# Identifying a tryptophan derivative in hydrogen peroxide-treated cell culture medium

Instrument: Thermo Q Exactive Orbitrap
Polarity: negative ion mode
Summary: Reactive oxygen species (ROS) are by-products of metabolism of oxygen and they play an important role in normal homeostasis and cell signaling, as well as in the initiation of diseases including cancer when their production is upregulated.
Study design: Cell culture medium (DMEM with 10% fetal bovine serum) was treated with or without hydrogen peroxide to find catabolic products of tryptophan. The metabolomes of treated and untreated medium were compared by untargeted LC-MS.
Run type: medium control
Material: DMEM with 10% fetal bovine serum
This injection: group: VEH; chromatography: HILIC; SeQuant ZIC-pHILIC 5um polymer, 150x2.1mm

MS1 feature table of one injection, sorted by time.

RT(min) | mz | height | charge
10.72 | 130.0499 | 1.0e5 | -
10.72 | 143.0704 | 8.6e4 | -
10.72 | 129.0911 | 6.3e4 | -
10.72 | 171.1382 | 6.2e4 | -
10.72 | 207.0996 | 4.9e4 | -
10.72 | 231.0984 | 4.5e4 | -
10.72 | 244.0986 | 3.7e4 | -
10.72 | 282.0920 | 3.6e4 | -
10.72 | 317.9963 | 3.2e4 | -
10.72 | 178.0059 | 3.1e4 | -
10.72 | 632.2582 | 3.1e4 | -
10.72 | 170.9662 | 2.9e4 | -
10.72 | 919.2064 | 2.9e4 | -
10.72 | 114.0550 | 2.7e4 | -
10.72 | 228.0887 | 2.4e4 | -
10.72 | 122.0633 | 2.2e4 | -
10.75 | 118.0730 | 2.0e5 | -
10.75 | 131.0452 | 1.9e5 | -
10.75 | 387.1656 | 1.4e5 | 1
10.75 | 118.0273 | 9.3e4 | -
10.75 | 174.0077 | 8.9e4 | -
10.75 | 72.0080 | 8.2e4 | -
10.75 | 158.0300 | 6.3e4 | -
10.75 | 257.9107 | 6.3e4 | -
10.75 | 119.0469 | 5.0e4 | -
10.75 | 237.1090 | 4.0e4 | -
10.75 | 202.0327 | 3.6e4 | -
10.75 | 122.0570 | 3.5e4 | -
10.75 | 312.0470 | 3.3e4 | -
10.75 | 122.0237 | 3.0e4 | -
10.75 | 117.9799 | 2.9e4 | -
10.75 | 215.9407 | 2.8e4 | -
10.75 | 214.0385 | 2.7e4 | -
10.75 | 185.1540 | 2.3e4 | -
10.78 | 158.0426 | 1.0e5 | -
10.78 | 303.1250 | 1.0e5 | -
10.78 | 223.0834 | 6.5e4 | -
10.78 | 93.0178 | 4.8e4 | -
10.78 | 334.9997 | 3.7e4 | -
10.78 | 140.0320 | 3.5e4 | -
10.78 | 112.0506 | 2.7e4 | -
10.78 | 228.0640 | 2.7e4 | -
10.78 | 264.1014 | 2.7e4 | -
10.78 | 311.1098 | 2.6e4 | -
10.78 | 221.0766 | 2.5e4 | -
10.81 | 163.0618 | 1.4e5 | -
10.81 | 136.0506 | 1.1e5 | -
10.81 | 82.0400 | 7.3e4 | -
10.81 | 121.0396 | 6.9e4 | -
10.81 | 111.0553 | 3.8e4 | -
10.81 | 116.9585 | 2.9e4 | -
10.81 | 203.0280 | 2.4e4 | -
10.81 | 162.0776 | 2.3e4 | -
10.81 | 113.0346 | 2.3e4 | -
10.81 | 119.0717 | 2.1e4 | -
10.83 | 145.0510 | 1.5e5 | 1
10.83 | 91.0290 | 1.3e5 | -
10.83 | 271.1025 | 1.0e5 | -
10.83 | 122.0348 | 9.3e4 | -
10.83 | 148.0507 | 9.3e4 | -
10.83 | 121.0509 | 9.2e4 | -
10.83 | 150.0663 | 6.3e4 | -
10.83 | 149.0459 | 5.0e4 | -
10.83 | 177.0774 | 4.6e4 | -
10.83 | 293.0158 | 4.1e4 | -
10.83 | 97.0396 | 3.7e4 | -
10.83 | 297.0267 | 2.3e4 | -
10.83 | 174.0778 | 2.2e4 | -
10.86 | 80.9641 | 1.3e5 | -
10.86 | 152.0432 | 1.2e5 | -
10.86 | 120.0556 | 7.6e4 | -
10.86 | 310.1258 | 4.2e4 | -
10.86 | 283.1137 | 2.6e4 | -
10.86 | 180.0247 | 2.5e4 | -
10.86 | 192.0360 | 2.1e4 | -
10.86 | 369.9937 | 2.1e4 | -
10.88 | 164.9794 | 1.7e5 | 1
10.88 | 165.0561 | 1.4e5 | -
10.88 | 237.1243 | 4.4e4 | -
10.88 | 88.0241 | 4.3e4 | -
10.88 | 173.0825 | 3.0e4 | -
10.88 | 295.1023 | 2.9e4 | -
10.88 | 146.9650 | 2.4e4 | -
10.88 | 304.1138 | 2.3e4 | -
10.91 | 286.9121 | 7.2e4 | -
10.91 | 80.0107 | 6.0e4 | -
10.91 | 105.0447 | 5.3e4 | -
10.91 | 236.0774 | 4.2e4 | -
10.91 | 313.9311 | 4.0e4 | -
10.91 | 288.9091 | 3.5e4 | -
10.91 | 93.0447 | 3.5e4 | -
10.91 | 122.9665 | 3.0e4 | -
10.91 | 134.9721 | 2.6e4 | -
10.94 | 165.0576 | 1.4e5 | -
10.94 | 164.9809 | 1.1e5 | 1
10.94 | 91.0494 | 9.1e4 | -
10.94 | 232.9244 | 7.9e4 | -
10.94 | 91.0390 | 7.5e4 | -
10.94 | 241.0117 | 7.4e4 | -
10.94 | 328.0277 | 6.8e4 | -
10.94 | 337.0390 | 6.1e4 | -
10.94 | 174.9540 | 5.9e4 | -
10.94 | 209.9337 | 5.0e4 | -
10.94 | 94.9632 | 4.9e4 | -
10.94 | 149.0461 | 4.4e4 | -
10.94 | 137.0347 | 3.7e4 | -
10.94 | 155.0584 | 3.5e4 | -
10.94 | 340.1250 | 3.3e4 | -
10.94 | 154.0955 | 3.2e4 | -
10.94 | 110.0713 | 2.5e4 | -
10.94 | 163.1101 | 2.4e4 | -
10.94 | 188.9387 | 2.2e4 | -
10.94 | 225.0476 | 2.2e4 | -
10.94 | 258.9210 | 2.1e4 | -
10.96 | 154.9465 | 1.5e5 | -
10.96 | 235.9533 | 1.4e5 | -
10.96 | 176.0434 | 1.4e5 | -
10.96 | 116.9275 | 1.4e5 | -
10.96 | 334.1259 | 1.3e5 | 1
10.96 | 139.9836 | 1.3e5 | -
10.96 | 185.0547 | 1.2e5 | -
10.96 | 162.0692 | 1.2e5 | -
10.96 | 194.9052 | 9.1e4 | -
10.96 | 173.9567 | 8.0e4 | 1
10.96 | 141.0160 | 4.9e4 | -
10.96 | 194.9392 | 4.1e4 | -
10.96 | 156.9421 | 3.9e4 | -
10.96 | 268.1039 | 3.5e4 | -
10.96 | 100.0556 | 2.8e4 | -
10.96 | 162.9592 | 2.7e4 | -
10.96 | 153.0160 | 2.7e4 | -
10.96 | 118.0792 | 2.2e4 | -
10.98 | 117.0547 | 2.7e4 | -
11.00 | 101.0233 | 2.0e5 | -
11.00 | 162.0756 | 5.2e4 | -
11.00 | 84.9501 | 3.2e4 | -
11.02 | 343.1370 | 1.1e5 | -
11.02 | 82.9530 | 9.9e4 | -
11.02 | 119.0339 | 7.8e4 | -
11.02 | 359.1199 | 5.6e4 | -
11.02 | 85.0284 | 5.2e4 | -
11.02 | 266.0885 | 4.6e4 | -
11.02 | 318.1430 | 2.5e4 | -
11.04 | 143.0341 | 1.1e5 | -
11.04 | 145.0496 | 7.7e4 | -
11.04 | 103.9979 | 7.6e4 | -
11.04 | 288.0760 | 7.0e4 | -
11.04 | 95.9750 | 6.2e4 | -
11.04 | 327.1303 | 5.4e4 | -
11.04 | 212.0527 | 4.9e4 | -
11.04 | 188.0557 | 4.5e4 | -
11.04 | 336.1417 | 4.1e4 | -
11.04 | 281.9778 | 4.0e4 | -
11.04 | 170.9961 | 4.0e4 | -
11.04 | 195.0793 | 3.7e4 | -
11.04 | 232.0815 | 3.4e4 | -
11.04 | 402.0215 | 2.8e4 | -
11.04 | 189.0591 | 2.6e4 | -
11.04 | 190.0624 | 2.2e4 | -
11.07 | 333.0755 | 1.4e5 | -
11.07 | 231.0620 | 1.2e5 | -
11.07 | 233.0688 | 1.0e5 | -
11.07 | 191.0658 | 1.0e5 | 1
11.07 | 361.0076 | 6.8e4 | -
11.07 | 136.8622 | 5.5e4 | -
11.07 | 234.0721 | 5.4e4 | -
11.07 | 208.0367 | 5.3e4 | -
11.07 | 191.0554 | 5.3e4 | -
11.07 | 232.0653 | 5.0e4 | -
11.07 | 331.0690 | 4.1e4 | -
11.07 | 345.1287 | 3.8e4 | -
11.07 | 326.1225 | 3.3e4 | -
11.07 | 114.9367 | 3.2e4 | -
11.07 | 237.0823 | 3.1e4 | -
11.10 | 149.9773 | 5.4e4 | -
11.10 | 367.1053 | 5.2e4 | -
11.10 | 305.1484 | 4.4e4 | -
11.10 | 180.0885 | 3.7e4 | -
11.10 | 329.1389 | 3.5e4 | -
11.10 | 314.1596 | 3.4e4 | -
11.10 | 373.0072 | 2.4e4 | -
11.10 | 99.0440 | 2.4e4 | -
11.10 | 319.1267 | 2.2e4 | -
11.12 | 161.0559 | 9.8e4 | -
11.12 | 304.0708 | 9.8e4 | -
11.12 | 281.0805 | 8.5e4 | -
11.12 | 196.0538 | 5.9e4 | -
11.12 | 377.0024 | 4.4e4 | -
11.12 | 496.2153 | 3.6e4 | -
11.12 | 470.1439 | 3.6e4 | -
11.12 | 168.0399 | 3.3e4 | -
11.12 | 322.1433 | 3.0e4 | -
11.12 | 339.1206 | 2.3e4 | -
11.12 | 185.1175 | 2.2e4 | -
11.12 | 279.1213 | 2.1e4 | -
11.12 | 299.0248 | 2.1e4 | -
11.15 | 261.0728 | 1.5e5 | -
11.15 | 263.0795 | 1.2e5 | -
11.15 | 234.0607 | 1.0e5 | -
11.15 | 155.0420 | 1.0e5 | -
11.15 | 264.0829 | 6.6e4 | -
11.15 | 130.0514 | 6.0e4 | -
11.15 | 94.9632 | 6.0e4 | -
11.15 | 94.9967 | 5.8e4 | -
11.15 | 225.9990 | 5.5e4 | -
11.15 | 267.0931 | 3.6e4 | -
11.15 | 279.0768 | 3.4e4 | -
11.15 | 154.0385 | 3.4e4 | -
11.15 | 300.1613 | 3.3e4 | -
11.15 | 458.0908 | 3.2e4 | -
11.15 | 312.0912 | 3.1e4 | -
11.15 | 298.9722 | 2.9e4 | -
11.15 | 186.0546 | 2.7e4 | -
11.15 | 297.1448 | 2.7e4 | -
11.15 | 277.1055 | 2.7e4 | -
11.17 | 79.9562 | 1.9e5 | -
11.17 | 105.0844 | 1.2e5 | -
11.17 | 206.0356 | 1.2e5 | -
11.17 | 434.1016 | 8.8e4 | 1
11.17 | 91.0390 | 7.9e4 | -
11.17 | 128.0473 | 7.2e4 | -
11.17 | 190.0579 | 6.8e4 | -
11.17 | 131.0637 | 6.5e4 | -
11.17 | 151.0817 | 5.4e4 | -
11.17 | 262.0761 | 5.3e4 | -
11.17 | 375.9503 | 4.5e4 | -
11.17 | 431.0917 | 4.4e4 | -
11.17 | 127.0502 | 4.0e4 | -
11.17 | 88.0578 | 4.0e4 | -
11.17 | 288.0882 | 3.8e4 | -
11.17 | 444.0723 | 3.7e4 | -
11.17 | 171.1018 | 3.6e4 | -
11.17 | 171.0564 | 3.4e4 | -
11.17 | 339.1116 | 3.2e4 | -
11.17 | 299.9691 | 3.0e4 | -
11.17 | 173.0313 | 2.4e4 | -
11.17 | 122.9925 | 2.1e4 | -
11.20 | 205.0728 | 1.1e5 | -
11.20 | 177.0774 | 4.9e4 | -
11.20 | 185.3261 | 4.6e4 | -
11.20 | 114.0564 | 4.3e4 | -
11.20 | 188.0339 | 4.1e4 | -
11.20 | 521.0342 | 3.7e4 | -
11.20 | 203.0659 | 3.4e4 | -
11.20 | 361.1669 | 3.1e4 | -
11.20 | 286.9779 | 3.0e4 | -
11.20 | 401.9470 | 3.0e4 | -
11.23 | 167.9964 | 8.5e4 | -
11.23 | 149.9859 | 7.7e4 | -
11.23 | 195.0293 | 6.4e4 | -
11.23 | 197.9748 | 3.1e4 | -
11.23 | 186.9984 | 2.7e4 | -
11.26 | 163.9990 | 8.8e4 | -
11.26 | 324.1306 | 7.9e4 | -
11.26 | 265.0827 | 7.5e4 | -
11.26 | 262.0712 | 5.1e4 | -
11.26 | 499.0525 | 4.8e4 | -
11.26 | 341.1091 | 4.0e4 | -
11.26 | 156.0084 | 3.8e4 | -
11.26 | 129.0313 | 3.8e4 | -
11.26 | 93.9719 | 3.4e4 | -
11.26 | 106.9797 | 2.8e4 | -
11.26 | 466.1241 | 2.8e4 | -
11.26 | 302.1488 | 2.6e4 | -
11.28 | 298.0593 | 1.6e5 | -
11.28 | 276.0773 | 1.4e5 | -
11.28 | 432.0884 | 1.4e5 | -
11.28 | 152.0014 | 1.1e5 | -
11.28 | 124.0817 | 5.1e4 | -
11.28 | 296.0527 | 4.8e4 | -
11.28 | 274.0707 | 4.6e4 | -
11.28 | 325.0281 | 3.4e4 | -
11.28 | 123.9317 | 3.2e4 | -
11.28 | 113.0597 | 2.8e4 | -
11.30 | 123.9819 | 1.9e5 | -
11.30 | 309.1320 | 1.8e5 | -
11.30 | 286.0603 | 8.4e4 | -
11.30 | 188.9619 | 4.0e4 | -
11.30 | 191.0190 | 3.3e4 | -
11.30 | 298.1160 | 2.6e4 | -
11.30 | 135.0441 | 2.2e4 | -
11.33 | 149.0876 | 2.0e5 | -
11.33 | 146.0767 | 8.2e4 | -
11.33 | 307.1252 | 6.8e4 | -
11.33 | 263.0552 | 6.1e4 | -
11.33 | 148.0840 | 6.1e4 | -
11.33 | 193.0347 | 5.9e4 | -
11.33 | 169.0303 | 5.7e4 | -
11.33 | 459.1441 | 5.0e4 | -
11.33 | 106.0879 | 4.3e4 | -
11.33 | 133.0785 | 4.3e4 | -
11.33 | 103.0519 | 3.7e4 | -
11.33 | 905.0511 | 2.4e4 | -
11.33 | 214.8323 | 2.4e4 | -
11.33 | 106.0596 | 2.2e4 | -
11.36 | 151.1628 | 1.8e5 | -
11.36 | 325.1146 | 1.6e5 | -
11.36 | 132.0557 | 1.5e5 | -
11.36 | 145.0511 | 1.1e5 | -
11.36 | 303.1327 | 1.0e5 | -
11.36 | 323.1079 | 1.0e5 | -
11.36 | 131.0353 | 9.9e4 | -
11.36 | 207.0196 | 9.3e4 | -
11.36 | 134.0350 | 9.2e4 | -
11.36 | 191.0418 | 7.9e4 | -
11.36 | 120.0557 | 7.7e4 | -
11.36 | 121.0509 | 6.9e4 | -
11.36 | 123.0553 | 6.9e4 | -
11.36 | 147.0802 | 6.8e4 | -
11.36 | 150.9594 | 6.5e4 | -
11.36 | 168.0270 | 6.4e4 | -
11.36 | 150.9939 | 5.0e4 | -
11.36 | 171.0667 | 4.9e4 | -
11.36 | 252.1102 | 4.7e4 | -
11.36 | 189.0774 | 4.6e4 | -
11.36 | 135.0553 | 4.4e4 | -
11.36 | 321.1011 | 4.2e4 | -
11.36 | 628.5236 | 3.7e4 | -
11.36 | 172.0404 | 3.6e4 | -
11.36 | 198.0779 | 3.6e4 | -
11.36 | 226.2683 | 3.6e4 | -
11.36 | 152.0923 | 3.4e4 | -
11.36 | 205.0125 | 3.3e4 | -
11.36 | 172.0621 | 3.1e4 | -
11.36 | 304.1153 | 2.7e4 | -
11.36 | 279.3433 | 2.7e4 | -
11.36 | 133.8864 | 2.7e4 | -
11.36 | 157.1319 | 2.5e4 | -
11.38 | 486.1994 | 2.0e5 | -
11.38 | 107.0654 | 1.7e5 | -
11.38 | 134.0481 | 1.7e5 | -
11.38 | 171.0371 | 1.4e5 | -
11.38 | 484.1930 | 1.2e5 | -
11.38 | 163.0616 | 1.1e5 | -
11.38 | 150.0522 | 1.0e5 | -
11.38 | 122.0349 | 7.7e4 | -
11.38 | 159.0664 | 6.7e4 | -
11.38 | 93.0178 | 5.8e4 | -
11.38 | 186.0778 | 5.6e4 | -
11.38 | 286.0471 | 5.2e4 | -
11.38 | 301.1259 | 4.8e4 | -
11.38 | 303.6209 | 4.5e4 | -
11.38 | 483.1888 | 4.3e4 | -
11.38 | 905.0676 | 4.3e4 | -
11.38 | 108.0192 | 4.1e4 | -
11.38 | 190.0728 | 4.0e4 | -
11.38 | 320.0978 | 3.7e4 | -
11.38 | 446.1213 | 2.8e4 | -
11.38 | 189.0178 | 2.6e4 | -
11.38 | 115.4434 | 2.4e4 | -
11.38 | 78.2937 | 2.3e4 | -
11.38 | 133.8875 | 2.1e4 | -
11.42 | 243.9888 | 1.7e5 | -
11.42 | 294.0515 | 1.1e5 | -
11.42 | 152.0658 | 1.0e5 | -
11.42 | 669.2668 | 1.0e5 | -
11.42 | 482.1862 | 8.2e4 | -
11.42 | 667.2601 | 6.0e4 | -
11.42 | 481.1827 | 5.8e4 | -
11.42 | 170.0336 | 5.5e4 | -
11.42 | 151.1288 | 4.8e4 | -
11.42 | 412.1064 | 4.2e4 | -
11.42 | 78.9450 | 3.7e4 | -
11.42 | 698.2564 | 3.5e4 | -
11.42 | 153.1089 | 3.5e4 | -
11.42 | 461.7670 | 3.3e4 | -
11.42 | 151.1962 | 3.2e4 | -
11.42 | 154.0629 | 2.8e4 | -
11.42 | 151.5730 | 2.6e4 | -
11.45 | 356.1110 | 1.4e5 | -
11.45 | 180.0599 | 1.3e5 | -
11.45 | 335.1259 | 1.1e5 | -
11.45 | 517.1956 | 1.1e5 | -
11.45 | 226.0482 | 1.1e5 | -
11.45 | 149.0230 | 1.1e5 | -
11.45 | 700.2630 | 1.1e5 | -
11.45 | 218.0350 | 9.8e4 | -
11.45 | 157.0510 | 5.7e4 | -
11.45 | 135.0586 | 5.7e4 | -
11.45 | 515.1888 | 5.4e4 | -
11.45 | 200.0687 | 5.4e4 | -
11.45 | 354.1041 | 4.9e4 | -
11.45 | 148.0848 | 4.5e4 | -
11.45 | 133.0792 | 4.1e4 | -
11.45 | 136.9611 | 4.0e4 | -
11.45 | 106.0883 | 4.0e4 | -
11.45 | 238.0160 | 3.7e4 | -
11.45 | 353.5436 | 3.6e4 | -
11.45 | 322.1046 | 3.5e4 | -
11.45 | 628.5115 | 3.3e4 | -
11.45 | 665.2521 | 3.2e4 | -
11.45 | 100.5636 | 2.8e4 | -
11.45 | 157.1303 | 2.6e4 | -
11.45 | 103.7669 | 2.4e4 | -
11.45 | 69.8359 | 2.1e4 | -
11.47 | 228.0639 | 2.0e5 | -
11.47 | 123.9920 | 1.5e5 | -
11.47 | 98.9727 | 1.1e5 | -
11.47 | 266.0412 | 8.1e4 | -
11.47 | 127.8962 | 7.8e4 | -
